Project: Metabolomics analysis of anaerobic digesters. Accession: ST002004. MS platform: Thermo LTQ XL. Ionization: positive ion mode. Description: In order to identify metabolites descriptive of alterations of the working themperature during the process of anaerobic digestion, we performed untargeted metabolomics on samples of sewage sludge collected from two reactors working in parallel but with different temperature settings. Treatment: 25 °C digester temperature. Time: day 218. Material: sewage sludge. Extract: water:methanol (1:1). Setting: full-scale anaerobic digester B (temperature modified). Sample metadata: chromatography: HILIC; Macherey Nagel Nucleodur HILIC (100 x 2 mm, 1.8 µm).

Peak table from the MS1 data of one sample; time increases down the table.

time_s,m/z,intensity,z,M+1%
376,326.066,1.5e4,-,-
376,164.106,1.3e4,-,-
376,153.061,1.1e4,-,-
376,274.266,1.0e4,-,-
376,258.181,9.4e3,-,-
377,69.044,2.8e5,-,-
377,112.085,9.0e3,-,-
378,165.109,4.1e4,-,-
378,104.992,3.7e4,-,-
378,225.054,1.3e4,-,-
378,127.086,1.0e4,-,-
379,96.921,1.5e4,-,-
379,113.047,1.3e4,-,-
380,112.895,1.9e4,-,-
380,325.073,1.7e4,-,-
380,194.854,7.7e3,-,-
381,266.054,7.7e4,1,13
381,432.280,2.4e4,-,-
381,138.091,1.0e4,-,-
381,229.095,9.8e3,-,-
381,80.993,8.6e3,-,-
382,286.107,1.6e4,-,-
382,136.940,1.1e4,-,-
382,288.117,1.1e4,-,-
382,269.101,8.9e3,-,-
382,165.109,4.3e4,-,-
382,250.080,1.9e4,-,-
382,274.279,1.3e4,-,-
382,198.922,9.9e3,-,-
382,199.181,9.2e3,-,-
382,152.053,7.7e3,-,-
384,398.002,8.0e3,-,-
385,229.101,8.5e4,-,-
385,228.092,1.1e4,-,-
385,268.052,7.8e3,-,-
386,339.141,1.2e5,-,-
386,120.966,2.1e4,-,-
386,83.060,1.3e4,-,-
388,379.147,2.4e4,-,-
389,112.048,4.9e4,-,-
389,340.144,2.1e4,-,-
389,228.102,1.8e4,-,-
389,228.093,1.7e4,-,-
389,286.107,1.3e4,-,-
389,164.116,1.1e4,-,-
389,113.047,9.4e3,-,-
389,274.268,8.6e3,-,-
390,254.175,6.6e4,1,18
390,164.106,2.3e4,-,-
390,319.303,1.1e4,-,-
391,88.075,2.2e5,-,-
391,286.150,6.6e4,1,14
391,495.194,3.1e4,-,-
392,344.167,7.8e3,-,-
393,165.109,5.6e4,-,-
393,81.044,9.3e3,-,-
393,325.072,8.5e3,-,-
393,269.100,8.3e3,-,-
393,476.309,7.7e3,-,-
395,79.989,2.6e5,-,-
396,60.044,2.5e5,-,-
396,124.086,2.0e4,-,-
396,151.096,8.6e3,-,-
397,453.332,1.3e4,-,-
397,469.203,9.7e3,-,-
398,360.223,7.9e3,-,-
398,126.066,7.8e3,-,-
399,475.308,1.9e4,-,-
399,104.992,9.3e3,-,-
399,348.053,8.7e3,-,-
400,101.071,1.2e5,-,-
400,165.109,5.4e4,-,-
400,342.212,1.1e4,-,-
400,152.053,9.5e3,-,-
400,325.072,9.4e3,-,-
400,274.267,8.5e3,-,-
401,471.182,9.1e4,-,-
401,307.063,1.2e4,-,-
401,498.400,9.8e3,-,-
401,308.058,9.5e3,-,-
401,453.354,8.1e3,-,-
402,475.343,1.5e4,-,-
402,113.071,1.3e4,-,-
402,83.060,1.2e4,-,-
402,81.988,1.2e4,-,-
402,153.053,1.1e4,-,-
402,454.336,9.1e3,-,-
403,459.351,1.3e4,-,-
404,511.395,1.7e5,1,21
404,476.305,2.0e4,-,-
404,453.331,1.3e4,-,-
404,223.074,1.2e4,-,-
404,146.093,1.0e4,-,-
405,306.059,1.0e5,-,-
405,269.107,3.0e4,-,-
405,511.188,1.3e4,-,-
405,284.222,9.1e3,-,-
405,183.062,9.0e3,-,-
406,60.044,2.5e5,-,-
406,165.109,5.1e4,-,-
